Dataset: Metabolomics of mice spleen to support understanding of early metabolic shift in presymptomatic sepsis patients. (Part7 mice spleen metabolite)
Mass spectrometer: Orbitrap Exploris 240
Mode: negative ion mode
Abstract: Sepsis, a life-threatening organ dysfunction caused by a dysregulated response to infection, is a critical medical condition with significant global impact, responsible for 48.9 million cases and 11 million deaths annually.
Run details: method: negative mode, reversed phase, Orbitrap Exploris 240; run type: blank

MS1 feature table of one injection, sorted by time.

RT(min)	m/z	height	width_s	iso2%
10.39	289.895	3.9e4	14	-
10.39	468.816	3.6e4	14	-
10.39	218.952	3.3e4	5	-
10.39	324.846	3.1e4	6	-
10.39	178.949	2.9e4	6	-
10.39	119.033	2.8e4	12	-
10.39	187.097	2.4e4	7	-
10.40	793.691	4.2e4	19	-
10.40	426.829	3.6e4	7	-
10.40	535.807	3.2e4	5	-
10.40	348.839	3.2e4	11	-
10.40	482.811	2.9e4	12	-
10.40	290.890	2.9e4	14	-
10.40	644.850	2.6e4	5	-
10.41	672.780	4.3e4	47	-
10.41	355.850	4.0e4	12	-
10.41	117.000	3.4e4	17	-
10.41	333.865	3.3e4	7	-
10.42	474.193	5.3e4	123	-
10.42	515.823	4.8e4	95	-
10.42	162.934	3.9e4	16	-
10.42	176.949	3.6e4	24	-
10.42	244.884	3.5e4	11	-
10.42	251.915	3.4e4	6	-
10.42	384.874	2.8e4	7	-
10.42	127.867	2.4e4	5	-
10.43	102.934	7.8e4	9	-
10.43	270.971	4.3e4	65	-
10.43	450.843	3.7e4	12	-
10.43	319.889	3.4e4	5	-
10.43	455.787	3.2e4	4	-
10.43	231.939	3.0e4	16	-
10.43	147.935	2.7e4	3	-
10.43	463.890	2.6e4	7	-
10.44	294.880	4.4e4	130	-
10.44	209.919	4.1e4	16	-
10.44	617.768	3.7e4	8	-
10.44	327.906	3.6e4	14	-
10.44	342.854	2.8e4	6	-
10.44	388.890	2.7e4	12	-
10.44	123.911	2.6e4	12	-
10.44	204.897	2.5e4	5	-
10.45	744.785	4.1e4	12	-
10.45	346.864	3.6e4	9	-
10.45	125.870	3.1e4	10	-
10.45	481.793	3.1e4	6	-
10.45	679.704	3.0e4	9	-
10.45	602.765	2.7e4	10	-
10.45	328.891	2.6e4	7	-
10.45	130.940	2.4e4	7	-
10.45	557.813	2.4e4	4	-
10.46	228.897	3.2e4	15	-
10.46	181.908	3.2e4	3	-
10.46	583.812	2.2e4	4	-
10.47	186.934	3.7e4	34	-
10.47	518.831	3.6e4	9	-
10.49	343.893	4.0e4	18	-
10.49	105.017	3.2e4	10	-
10.49	236.920	3.0e4	5	-
10.49	189.940	2.9e4	7	-
10.49	102.957	2.7e4	7	-
10.49	666.842	2.2e4	6	-
10.50	102.934	7.8e4	5	-
10.50	204.974	3.7e4	18	-
10.50	128.871	3.4e4	10	-
10.50	262.888	3.1e4	9	-
10.50	321.872	3.1e4	7	-
10.50	256.921	2.4e4	5	-
10.51	200.859	4.9e4	16	-
10.51	292.883	4.5e4	3	-
10.51	186.853	3.4e4	5	-
10.51	464.164	3.0e4	9	-
10.51	644.851	2.8e4	6	-
10.51	678.798	2.5e4	6	-
10.51	195.855	2.4e4	5	-
10.52	598.779	3.1e4	7	-
10.52	100.905	2.5e4	6	-
10.53	452.923	4.4e4	185	-
10.53	306.908	3.3e4	9	-
10.53	464.880	3.1e4	4	-
10.53	514.821	3.1e4	5	-
10.53	141.936	3.1e4	7	-
10.53	588.821	2.3e4	3	-
10.54	538.826	4.2e4	4	-
10.54	426.828	2.9e4	9	-
10.54	402.851	2.8e4	14	-
10.55	464.803	4.6e4	97	-
10.55	522.776	3.2e4	4	-
10.55	407.879	3.0e4	14	-
10.55	403.849	2.7e4	3	-
10.55	330.899	2.6e4	8	-
10.55	606.787	2.5e4	13	-
10.56	610.810	4.6e4	48	-
10.56	397.139	3.3e4	4	-
10.57	582.881	3.5e4	41	-
10.57	266.897	3.4e4	41	-
10.58	398.887	3.5e4	5	-
10.58	325.907	3.3e4	17	-
10.58	236.920	2.9e4	5	-
10.58	152.978	2.8e4	5	-
10.58	446.833	2.6e4	5	-
10.58	404.954	2.3e4	8	-
10.60	257.920	4.4e4	41	-
10.60	136.906	2.7e4	34	-
10.61	127.942	4.3e4	57	-
10.61	292.883	3.4e4	6	-
10.61	520.910	3.3e4	12	-
10.61	246.908	3.3e4	15	-
10.61	134.988	2.6e4	14	-
10.62	288.937	4.0e4	72	-
10.62	455.787	3.5e4	9	-
10.62	756.741	3.0e4	6	-
10.62	125.870	2.8e4	12	-
10.62	162.934	2.5e4	5	-
10.62	204.897	2.5e4	10	-
10.63	308.864	4.7e4	51	-
10.63	450.842	3.6e4	6	-
10.63	75.009	3.3e4	9	-
10.63	146.884	3.0e4	13	-
10.64	426.103	4.7e4	9	-
10.64	690.749	3.9e4	14	-
10.64	556.720	3.8e4	30	-
10.64	417.850	3.2e4	11	-
10.64	214.880	2.9e4	14	-
10.64	208.922	2.9e4	5	-
10.65	212.921	5.3e4	106	-
10.65	271.874	4.0e4	55	-
10.65	191.946	3.8e4	4	-
10.65	617.767	3.7e4	16	-
10.65	538.801	3.2e4	8	-
10.65	231.924	2.9e4	17	-
10.65	265.877	2.7e4	5	-
10.67	238.858	3.9e4	37	-
10.67	793.691	3.8e4	52	-
10.67	174.926	3.3e4	20	-
10.67	616.768	3.1e4	4	-
10.67	330.886	3.0e4	3	-
10.67	557.871	3.0e4	24	-
10.67	333.865	2.5e4	5	-
10.68	102.934	7.7e4	10	-
10.68	518.832	5.3e4	25	-
10.68	218.952	3.7e4	30	-
10.68	579.813	3.6e4	23	-
10.68	130.984	3.6e4	45	-
10.68	350.858	3.2e4	4	-
10.68	244.884	3.0e4	7	-
10.68	195.854	2.5e4	5	-
10.69	474.781	3.6e4	14	-
10.69	641.777	3.2e4	10	-
10.69	594.838	3.2e4	5	-
10.69	119.033	2.9e4	5	-
10.69	231.939	2.8e4	11	-
10.69	464.163	2.7e4	7	-
10.69	710.724	2.4e4	5	-
10.69	516.823	2.3e4	3	-
10.69	561.865	2.3e4	14	-
10.71	199.887	4.8e4	57	-
10.71	147.942	3.3e4	43	-
10.71	330.827	2.8e4	7	-
10.71	314.848	2.7e4	5	-
10.72	517.779	4.1e4	16	-
10.72	223.951	4.0e4	56	-
10.72	451.808	3.7e4	22	-
10.72	320.834	3.4e4	21	-
10.73	550.800	3.9e4	22	-
10.73	248.922	3.2e4	25	-
10.74	262.858	3.4e4	18	-
10.74	251.915	3.1e4	16	-
10.74	186.114	2.6e4	5	-
10.74	261.881	2.5e4	5	-
10.74	748.726	2.4e4	9	-
10.75	624.708	4.3e4	13	-
10.75	597.790	3.0e4	3	-
10.75	177.952	2.4e4	6	-
10.76	200.859	5.4e4	20	-
10.76	171.947	3.8e4	17	-
10.76	285.853	3.0e4	22	-
10.76	325.906	3.0e4	8	-
10.76	535.807	2.8e4	12	-
10.77	102.934	7.1e4	10	-
10.77	388.890	2.9e4	12	-
10.77	414.851	2.7e4	10	-
10.77	236.920	2.5e4	6	-
10.78	157.863	3.6e4	52	-
10.78	293.179	3.5e4	7	-
10.78	355.849	3.2e4	5	-
10.78	137.896	2.7e4	17	-
10.79	289.895	4.0e4	36	-
10.79	441.836	3.0e4	4	-
10.80	594.837	4.3e4	3	-
10.80	292.883	3.3e4	6	-
10.80	348.839	3.3e4	12	-
10.80	251.938	3.2e4	20	-
10.80	186.853	3.1e4	7	-
10.80	187.873	2.6e4	6	-
10.80	123.911	2.6e4	23	-
10.82	321.211	8.8e4	4	-
10.82	398.887	4.5e4	19	-
10.82	591.762	3.5e4	11	-
10.83	146.884	4.6e4	43	-
10.83	209.919	3.8e4	9	-
10.83	426.829	3.6e4	16	-
10.83	538.801	3.3e4	6	-
10.84	324.846	2.9e4	8	-
10.84	342.825	2.5e4	3	-
10.85	462.878	1.0e5	104	-
10.85	557.337	6.4e4	5	-
10.85	380.922	4.7e4	45	-
10.85	507.876	3.6e4	41	-
10.85	181.907	2.8e4	10	-
10.85	179.903	2.7e4	5	-
10.86	346.864	4.1e4	28	-
10.86	124.891	4.0e4	101	-
10.86	343.893	3.3e4	18	-
10.86	493.819	3.2e4	14	-
10.86	127.867	3.0e4	37	-
10.87	117.000	3.6e4	19	-
10.87	690.750	3.0e4	11	-
10.87	324.908	2.6e4	6	-
10.87	417.849	2.5e4	9	-
10.88	538.826	2.9e4	3	-
10.88	162.933	2.8e4	12	-
10.89	224.909	3.9e4	68	-
10.89	238.858	3.5e4	18	-
10.89	355.849	3.2e4	14	-
10.89	616.768	3.2e4	7	-
10.89	131.944	3.2e4	12	-
10.90	251.938	5.1e4	18	-
10.90	155.897	3.9e4	16	-
10.90	261.881	3.3e4	16	-
10.90	611.718	3.1e4	22	-
10.90	328.891	2.9e4	24	-
10.91	256.868	3.7e4	43	-
10.91	297.925	3.6e4	12	-
10.91	464.163	3.2e4	8	-
10.91	516.824	3.1e4	6	-
10.91	147.935	3.1e4	56	-
10.91	481.792	3.0e4	9	-
10.91	402.851	3.0e4	5	-
10.92	474.781	4.2e4	5	-
10.92	330.899	3.9e4	18	-
10.92	89.941	3.6e4	45	-
10.92	187.098	3.3e4	17	-
10.92	217.872	3.2e4	34	-
10.92	189.940	3.0e4	5	-
10.92	666.841	2.7e4	6	-
10.94	748.724	3.7e4	8	-
10.94	262.888	3.5e4	28	-
10.94	455.787	3.5e4	7	-
10.94	258.890	3.3e4	11	-
10.94	251.914	3.1e4	7	-
10.94	292.883	2.8e4	5	-
10.94	520.910	2.6e4	7	-
10.95	102.934	9.9e4	5	-
10.95	601.363	4.3e4	3	-
10.95	228.897	3.3e4	21	-
10.95	221.842	3.2e4	10	-
10.95	327.906	3.1e4	17	-
10.95	211.911	2.8e4	12	-
10.96	191.946	3.4e4	20	-
10.96	463.890	3.2e4	21	-
10.96	602.765	2.6e4	12	-
10.96	240.855	2.6e4	3	-
10.97	119.033	3.5e4	7	-
10.97	550.800	3.4e4	18	-
10.97	414.851	3.0e4	4	-
10.98	790.694	4.0e4	6	-
10.98	667.704	3.2e4	4	-
10.98	231.924	2.8e4	15	-
10.99	342.854	3.8e4	24	-
10.99	624.708	3.5e4	5	-
10.99	367.877	3.3e4	10	-
10.99	468.817	2.9e4	5	-
11.00	297.925	4.0e4	17	-
11.00	522.777	3.6e4	9	-
11.00	333.865	3.1e4	7	-
11.00	236.920	2.6e4	16	-
11.00	483.791	2.6e4	6	-
11.00	488.808	2.5e4	11	-
11.01	246.908	2.9e4	9	-
11.01	679.705	2.9e4	17	-
11.01	306.859	2.8e4	9	-
11.01	137.896	2.4e4	5	-
11.01	337.876	2.3e4	4	-
11.01	178.949	2.2e4	6	-
11.02	358.841	4.6e4	116	-
11.02	606.735	3.2e4	8	-
11.02	186.853	2.7e4	6	-
11.02	178.961	2.6e4	3	-
11.02	538.801	2.6e4	7	-
11.03	171.947	3.8e4	9	-
11.03	319.890	3.6e4	35	-
11.03	644.850	2.8e4	9	-
11.04	244.884	2.6e4	4	-
11.04	669.749	2.6e4	6	-
11.04	778.712	2.5e4	8	-
11.04	257.906	2.5e4	8	-
11.04	152.978	2.5e4	10	-
11.06	231.871	4.3e4	104	-
11.06	309.857	4.2e4	76	-
11.06	302.874	3.6e4	44	-
11.06	126.905	2.9e4	3	-
11.06	657.718	2.8e4	13	-
11.06	173.876	2.7e4	11	-
11.06	591.762	2.6e4	7	-
11.07	102.933	8.8e4	9	-
11.07	594.838	3.9e4	24	-
11.07	641.776	2.9e4	12	-
11.07	488.778	2.8e4	8	-
11.07	526.810	2.7e4	4	-
11.07	450.842	2.6e4	9	-
11.08	690.749	3.4e4	5	-
11.08	154.974	3.3e4	11	-
11.08	324.908	3.2e4	11	-
11.08	418.846	3.2e4	12	-
11.08	398.887	3.0e4	6	-
11.09	305.870	4.3e4	116	-
11.09	482.811	2.9e4	11	-
11.09	217.859	2.9e4	12	-
11.09	324.846	2.6e4	6	-
11.10	337.876	2.6e4	5	-
11.10	472.813	2.6e4	6	-
11.11	241.914	6.8e4	6	-
11.11	83.931	5.5e4	25	-
11.11	147.947	5.4e4	20	-
11.11	200.859	5.0e4	5	-
11.11	212.921	4.9e4	11	-
11.11	174.926	4.7e4	32	-
11.11	104.929	4.2e4	49	-
11.11	202.929	3.4e4	17	-
11.11	285.853	3.1e4	9	-
11.11	186.853	3.0e4	9	-
11.11	138.899	2.8e4	6	-
11.12	295.882	5.3e4	123	-
11.12	162.934	3.9e4	20	-
11.12	617.768	3.5e4	11	-
11.12	630.765	3.3e4	6	-
11.12	325.907	3.2e4	19	-
11.12	455.786	3.1e4	16	-
11.12	177.952	3.0e4	28	-
11.12	290.890	3.0e4	25	-
11.12	231.939	2.8e4	6	-
11.12	426.103	2.4e4	5	-
11.12	526.183	2.4e4	5	-
11.13	102.934	7.8e4	5	-
11.13	417.849	3.7e4	6	-
11.13	474.781	3.6e4	14	-
11.13	321.872	3.4e4	26	-
11.13	517.779	3.4e4	13	-
11.13	276.896	3.3e4	39	-
11.13	186.934	3.2e4	5	-
11.14	541.824	4.6e4	53	-
11.14	489.826	4.6e4	101	-
11.14	468.817	3.1e4	3	-
11.14	348.839	2.6e4	11	-
11.15	318.798	4.0e4	87	-
11.15	218.952	4.0e4	33	-
11.15	679.706	3.3e4	4	-
11.15	314.848	2.7e4	3	-
11.15	260.902	2.4e4	10	-
11.17	198.932	5.3e4	179	-
11.17	388.890	2.9e4	7	-
11.17	344.864	2.9e4	14	-
11.17	119.033	2.6e4	9	-
11.18	204.018	4.8e4	196	-
11.18	117.000	3.5e4	12	-
11.18	266.897	3.5e4	23	-
11.18	236.920	2.9e4	5	-
11.19	132.923	5.1e4	120	-
11.19	270.971	4.5e4	105	-
11.19	426.829	3.8e4	10	-
11.19	327.906	2.6e4	12	-
11.20	199.887	3.8e4	22	-
11.20	756.740	3.6e4	11	-
11.20	191.946	3.3e4	16	-
11.20	159.008	2.6e4	6	-
11.20	651.732	2.3e4	4	-
11.21	544.819	4.5e4	47	-
11.21	330.899	2.9e4	6	-
11.21	231.924	2.8e4	12	-
11.22	624.707	3.8e4	6	-
11.22	131.944	3.3e4	26	-
11.22	152.978	3.0e4	10	-
11.23	102.933	7.7e4	3	-
11.23	306.908	3.9e4	22	-
11.23	257.920	3.8e4	22	-
11.23	100.953	3.6e4	11	-
11.23	325.907	3.2e4	5	-
11.24	350.858	3.2e4	19	-
11.24	722.793	3.1e4	6	-
11.24	171.947	2.8e4	9	-
11.24	535.807	2.6e4	6	-
11.24	778.713	2.4e4	8	-
11.24	417.850	2.4e4	4	-
11.25	101.981	4.1e4	15	-
11.25	538.801	3.9e4	31	-
11.25	166.994	3.3e4	17	-
11.25	398.887	3.2e4	15	-
11.25	206.966	3.0e4	18	-
11.25	488.808	2.6e4	7	-
